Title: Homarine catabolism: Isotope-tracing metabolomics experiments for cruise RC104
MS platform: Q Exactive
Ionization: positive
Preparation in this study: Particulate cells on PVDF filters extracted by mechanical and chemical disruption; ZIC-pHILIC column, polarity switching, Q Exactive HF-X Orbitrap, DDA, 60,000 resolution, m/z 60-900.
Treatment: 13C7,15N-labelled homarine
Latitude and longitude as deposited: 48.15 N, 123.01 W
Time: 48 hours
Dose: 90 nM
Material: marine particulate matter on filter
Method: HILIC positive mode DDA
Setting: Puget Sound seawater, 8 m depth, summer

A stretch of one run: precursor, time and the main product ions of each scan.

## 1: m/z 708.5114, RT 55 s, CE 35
57.0707 16
69.9645 10
327.0777 29
383.1412 42
439.2032 62
493.3680 10
495.2659 100
551.3284 42
607.3903 57
663.4527 89

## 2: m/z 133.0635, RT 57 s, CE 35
53.5018 78
54.6842 87
56.7053 91
57.2905 90
101.7401 95
105.0703 100
123.6472 88

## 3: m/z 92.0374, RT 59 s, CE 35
52.0190 100
54.8937 8
65.0268 24
92.0376 15

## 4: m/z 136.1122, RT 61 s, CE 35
121.0888 2
136.1121 100

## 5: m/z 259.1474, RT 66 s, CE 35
57.0706 42
79.0877 28
133.1013 45
167.1445 31
175.1117 49
189.1270 28
213.1641 43
217.1590 100
231.1740 68
249.1776 28

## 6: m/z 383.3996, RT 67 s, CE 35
121.0287 20
128.9536 53
145.0861 17
158.9901 17
193.1334 100
271.8848 18
313.1762 31
342.9351 17
359.0046 15
379.7402 22

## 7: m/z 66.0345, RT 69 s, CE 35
50.1738 3
50.2534 3
52.4741 3
56.1352 3
59.4027 3
63.6559 3
66.0346 100

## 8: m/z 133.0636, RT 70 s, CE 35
72.0814 73
83.0571 77
105.0703 100

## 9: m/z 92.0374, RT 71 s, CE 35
52.0190 100
65.0267 17
70.9945 6
73.0000 8
80.8853 6
92.0375 9

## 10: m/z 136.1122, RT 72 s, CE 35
121.0889 2
136.1122 100

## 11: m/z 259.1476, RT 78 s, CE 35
57.0706 53
147.1171 32
171.1173 56
173.1328 40
175.1121 48
189.1639 49
199.1476 33
213.1637 33
217.1589 100
231.1744 38

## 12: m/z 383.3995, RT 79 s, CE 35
59.0500 31
69.0705 15
119.0899 15
121.0285 22
128.9536 40
193.1336 100
213.0545 14
213.1961 15
313.1756 38
365.2064 18

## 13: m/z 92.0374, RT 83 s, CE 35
52.0190 100
65.0267 16
92.0374 15

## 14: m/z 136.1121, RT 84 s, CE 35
121.0888 2
136.1121 100

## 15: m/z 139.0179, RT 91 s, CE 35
56.9656 100
93.0703 49
95.0499 28
97.0654 31
103.0341 30
109.0962 31
111.0558 37
112.0054 30
121.0398 55
121.9428 32

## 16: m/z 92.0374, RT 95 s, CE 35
52.0190 100
61.0849 6
65.0267 20
66.0220 11
92.0374 15

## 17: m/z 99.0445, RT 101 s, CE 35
55.0186 63
58.0659 41
71.0500 2
72.8897 1
78.1016 1
81.0706 2
82.0297 1
82.0657 3
83.0745 2
99.0445 100

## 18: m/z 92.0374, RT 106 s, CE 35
52.0190 100
65.0267 19
73.0079 7
92.0374 8

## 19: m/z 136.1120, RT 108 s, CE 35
121.0888 2
136.1121 100

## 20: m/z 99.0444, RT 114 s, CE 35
55.0186 50
58.0659 100
82.0657 3
99.0445 73

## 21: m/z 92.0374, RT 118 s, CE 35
52.0190 100
65.0268 21
66.0220 10
71.1039 8
92.0374 11

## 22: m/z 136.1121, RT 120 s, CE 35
121.0887 2
136.1121 100

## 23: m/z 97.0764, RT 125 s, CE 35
55.0186 1
56.0503 4
70.0659 1
79.0549 1
97.0765 100

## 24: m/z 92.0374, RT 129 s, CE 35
52.0190 100
65.0267 20
79.9405 8
92.0373 16

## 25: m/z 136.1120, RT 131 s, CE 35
121.0888 2
136.1121 100

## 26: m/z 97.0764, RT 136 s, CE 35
56.0503 3
97.0765 100

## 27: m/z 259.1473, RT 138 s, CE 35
81.0706 57
95.0860 70
121.1014 69
139.1117 51
203.1279 80
213.1639 52
217.1589 100
219.0786 93
231.1740 72
242.1465 74

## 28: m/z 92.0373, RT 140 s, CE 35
52.0190 100
62.9451 7
65.0267 21
66.0219 10
70.0370 6
92.0373 11

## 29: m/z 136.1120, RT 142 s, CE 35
121.0889 2
136.1122 100

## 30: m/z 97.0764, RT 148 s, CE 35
56.0503 3
97.0765 100

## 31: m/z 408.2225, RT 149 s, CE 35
79.0344 36
89.0603 41
155.0700 45
173.0810 95
195.1228 92
217.1073 100
263.1476 40
322.8437 44
345.1555 41
408.2232 52

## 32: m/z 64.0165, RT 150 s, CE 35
64.0190 100

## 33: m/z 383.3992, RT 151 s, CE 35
67.0674 22
76.0309 28
83.0386 22
128.9538 24
164.1584 19
187.9318 22
193.1343 100
193.1429 24
201.0070 21
313.1750 44

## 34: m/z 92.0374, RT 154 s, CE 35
52.0190 100
65.0268 18
66.0219 9
92.0374 14

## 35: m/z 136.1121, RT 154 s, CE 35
121.0888 2
136.1121 100

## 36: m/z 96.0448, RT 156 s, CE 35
68.0502 2
81.0579 1
96.0448 100

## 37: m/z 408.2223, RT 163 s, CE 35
66.9011 61
89.0601 84
123.0494 64
216.9661 63
217.1066 100
226.8567 62
226.8714 83
302.8633 75
328.3181 73
389.8563 64

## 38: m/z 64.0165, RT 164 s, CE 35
54.5789 48
60.2267 49
64.0190 100

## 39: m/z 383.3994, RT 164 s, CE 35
81.0706 29
125.9068 24
128.9535 36
193.1335 100
226.8584 23
258.0254 28
313.1754 36

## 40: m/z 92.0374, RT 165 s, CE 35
52.0190 100
65.0267 20
66.0219 7
70.0664 6
92.0372 16

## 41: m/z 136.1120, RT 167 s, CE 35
121.0890 2
136.1122 100

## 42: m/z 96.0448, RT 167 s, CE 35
68.0502 2
96.0449 100

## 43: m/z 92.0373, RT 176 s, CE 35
52.0190 100
65.0267 20
77.0651 7
92.0375 13

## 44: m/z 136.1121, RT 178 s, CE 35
121.0889 2
136.1122 100

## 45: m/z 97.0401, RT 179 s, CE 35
56.0503 1
69.0454 27
70.0657 1
97.0401 100

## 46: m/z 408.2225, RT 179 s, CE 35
57.9884 64
66.9311 77
84.8733 69
88.0053 73
147.8084 72
195.1226 100
228.2538 65
303.8349 77
322.9106 80
390.2521 77

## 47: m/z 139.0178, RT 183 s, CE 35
55.0398 29
56.9656 100
93.0453 32
94.0654 31
111.0447 29
111.0558 48
121.0399 96

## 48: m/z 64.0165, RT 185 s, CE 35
57.3794 56
59.4244 57
64.0189 100

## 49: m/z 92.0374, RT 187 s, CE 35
52.0190 100
65.0266 15
66.0219 9
75.9093 6
75.9366 7
92.0374 13

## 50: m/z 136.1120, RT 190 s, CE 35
121.0888 2
136.1121 100

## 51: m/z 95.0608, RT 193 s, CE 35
53.9982 12
54.0346 17
67.0550 16
68.0502 11
72.0285 19
77.9924 6
81.0338 9
83.0381 5
93.0705 6
95.0609 100

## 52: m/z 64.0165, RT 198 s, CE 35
52.6732 62
53.8481 61
59.0230 66
59.4117 62
64.0190 100

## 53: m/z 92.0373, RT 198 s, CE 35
52.0190 100
65.0269 19
66.0220 9
70.0809 8
92.0375 9

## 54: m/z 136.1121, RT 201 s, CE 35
121.0888 2
136.1121 100

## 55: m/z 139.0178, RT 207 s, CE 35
56.9656 10
57.0347 2
93.0451 3
97.0513 4
118.0465 2
121.0398 100
121.9426 3
122.0826 2

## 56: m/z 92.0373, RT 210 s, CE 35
52.0190 100
61.9936 7
65.0267 19
92.0373 9

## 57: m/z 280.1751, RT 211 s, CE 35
100.9947 16
149.0246 20
189.1344 17
217.1074 26
217.1744 100
251.1384 17

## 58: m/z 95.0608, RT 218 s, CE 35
53.9983 11
54.0347 20
57.0853 4
67.0550 16
68.0502 10
72.0286 20
77.9926 7
80.0630 5
95.0609 100

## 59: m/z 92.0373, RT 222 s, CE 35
52.0190 100
60.0594 9
61.9889 7
62.8896 8
65.0266 22
65.9199 8
92.0374 16

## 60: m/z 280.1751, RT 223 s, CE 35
64.8835 64
75.0981 63
149.0243 79
150.0267 90
167.1333 65
173.0811 75
217.1072 95
239.1392 87
271.7485 100
280.1749 76

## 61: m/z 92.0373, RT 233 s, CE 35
52.0190 100
65.0267 26
66.0219 8
92.0374 12

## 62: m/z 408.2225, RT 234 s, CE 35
50.9273 77
150.0873 84
156.8730 98
188.9443 79
279.1246 100
303.3549 89
322.9113 94

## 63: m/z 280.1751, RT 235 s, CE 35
72.9821 55
127.8555 53
150.0271 85
167.8078 51
183.9417 57
190.0412 50
239.1389 65
258.7870 51
268.6990 53
280.1758 100

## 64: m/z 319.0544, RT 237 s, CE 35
74.8904 6
95.0862 11
112.0734 7
119.9778 6
128.1307 7
128.9537 9
144.9931 30
151.9151 6
191.7798 6
234.0771 100

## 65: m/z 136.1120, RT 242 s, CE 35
121.0888 2
136.1121 100

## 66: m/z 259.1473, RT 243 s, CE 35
57.0706 44
114.0916 68
138.0560 38
138.0619 36
140.0623 74
189.1273 36
213.1639 35
217.1583 100
231.1747 48
241.1553 41

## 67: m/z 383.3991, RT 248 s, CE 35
50.0375 13
54.0062 13
65.0236 16
118.9589 15
128.9538 17
193.1335 100
201.2532 14
313.1748 30
365.2060 22
365.8651 20

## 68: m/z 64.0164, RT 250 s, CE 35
50.8713 39
53.0857 35
57.9257 49
64.0189 100

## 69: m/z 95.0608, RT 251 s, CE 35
53.9982 13
54.0346 17
56.0086 5
67.0550 17
68.0502 10
71.0298 8
72.0286 24
77.9925 6
88.9516 5
95.0609 100

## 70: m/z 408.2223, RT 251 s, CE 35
82.9633 61
140.0067 67
195.1228 82
311.1370 63
322.7224 64
322.9104 100

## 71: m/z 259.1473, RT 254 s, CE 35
57.0707 38
114.0916 100
133.1014 41
140.0623 54
161.0967 35
171.1172 36
199.1477 34
203.1066 34
217.1586 98
231.1741 74

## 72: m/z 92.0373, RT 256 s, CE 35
52.0190 100
53.9053 7
65.0268 12
67.0766 6
72.8832 6
87.0799 7
92.0376 11

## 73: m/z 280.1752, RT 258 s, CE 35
126.1302 26
149.0235 40
154.0561 25
217.8695 100
239.1385 49
270.1447 23

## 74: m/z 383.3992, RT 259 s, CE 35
100.0908 18
125.0514 16
126.8891 18
128.9531 18
193.1340 100
292.1485 19
313.1751 33
340.3345 17
365.2066 21

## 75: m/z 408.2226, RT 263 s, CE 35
50.9411 60
72.9698 62
89.0604 77
114.0934 61
118.0018 63
148.1568 63
189.1990 64
195.1229 68
292.1595 61
322.9109 100

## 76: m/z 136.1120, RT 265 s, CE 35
121.0889 2
136.1121 100

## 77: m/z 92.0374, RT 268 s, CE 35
52.0190 100
65.0266 27
66.0220 9
92.0373 14

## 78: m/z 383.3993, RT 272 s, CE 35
75.8937 10
82.0780 9
128.9535 10
151.8170 9
153.9280 10
168.0989 10
193.1335 62
215.1844 100
313.1754 18
365.2048 10

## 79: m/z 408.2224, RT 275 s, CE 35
80.0602 54
82.9777 69
94.0402 60
141.1490 62
173.1077 56
195.1231 83
238.9341 66
280.2060 58
322.9097 100
379.7935 74

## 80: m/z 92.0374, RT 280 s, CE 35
52.0190 100
65.0267 20
66.0220 9
71.0075 7

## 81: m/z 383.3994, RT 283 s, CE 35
62.9826 11
128.9536 13
193.1336 100
220.9624 28
220.9736 23
239.2105 11
246.7831 17
313.1761 39
321.2020 12
379.2982 12

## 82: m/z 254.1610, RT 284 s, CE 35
128.9537 2
149.0711 11
175.0503 5
192.0768 100
209.1034 98

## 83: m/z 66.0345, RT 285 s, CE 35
51.1395 3
54.5689 3
57.7702 3
61.6279 3
61.8474 3
66.0345 100

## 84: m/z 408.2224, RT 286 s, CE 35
75.8962 21
128.8856 21
159.0500 21
193.0856 24
195.1222 29
215.1770 84
215.1902 100
286.0182 22
318.1297 21
322.9110 33

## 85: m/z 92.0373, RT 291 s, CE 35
52.0190 100
65.0267 18
66.0221 10
69.9970 6
92.0375 14

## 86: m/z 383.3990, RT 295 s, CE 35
78.8853 14
128.9536 23
193.1338 100
199.7623 13
266.2346 13
282.9296 13
313.1755 31
332.8290 14
356.6521 13
365.2069 21

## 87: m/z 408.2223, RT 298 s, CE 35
72.0006 26
89.0602 49
122.0426 26
147.0760 25
217.1066 32
217.7979 51
217.8105 100
262.7511 27
265.8346 25
408.2237 27

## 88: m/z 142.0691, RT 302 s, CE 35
90.9099 1
96.0528 2
97.1017 3
99.0760 1
113.0908 2
114.0919 2
124.0398 2
125.0964 2
142.0694 100

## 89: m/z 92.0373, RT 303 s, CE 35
52.0190 100
58.9675 6
65.0266 29
89.9454 7

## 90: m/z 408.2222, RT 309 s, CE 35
89.0604 33
94.8598 30
141.8793 26
149.8824 26
173.0805 48
180.0344 26
184.8875 25
217.8010 100
322.9100 59
379.4530 27

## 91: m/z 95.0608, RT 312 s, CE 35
53.9982 8
54.0346 24
63.9577 3
67.0550 9
68.0502 6
72.0266 4
72.0286 22
77.9925 4
84.8981 4
95.0609 100

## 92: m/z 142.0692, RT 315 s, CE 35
125.0964 2
142.0698 100

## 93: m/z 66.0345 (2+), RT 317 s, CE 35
56.1183 2
61.6861 2
66.0346 100
69.5666 3
70.8939 3
76.6591 3
104.8681 3
123.7656 3

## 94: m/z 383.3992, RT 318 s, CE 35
83.0144 12
128.9539 23
167.0509 14
189.0997 14
193.1339 73
193.8077 13
216.0068 100
301.9983 25
313.1761 36
359.2743 12

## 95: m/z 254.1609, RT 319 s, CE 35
69.0705 4
128.9537 11
149.0712 10
169.8996 3
175.0501 4
192.0768 85
202.1127 3
209.1033 100

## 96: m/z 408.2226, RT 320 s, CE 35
63.9337 49
79.0955 52
89.0602 57
145.1702 53
173.0808 100
195.1230 95
217.1068 77
305.7765 46
322.9114 81

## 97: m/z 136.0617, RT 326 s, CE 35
119.0355 2
136.0618 100

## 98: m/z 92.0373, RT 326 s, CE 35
52.0190 100
54.9835 6
65.0268 20
72.8836 6
72.9156 6
72.9213 6
74.0608 7
92.0375 13

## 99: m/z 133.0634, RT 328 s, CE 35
63.9368 43
89.9363 44
133.0639 100

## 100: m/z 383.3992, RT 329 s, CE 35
105.9905 13
107.9673 25
131.9039 14
193.1338 100
215.8840 14
218.7894 65
271.7160 16
306.6780 14
313.1760 33
365.2076 16
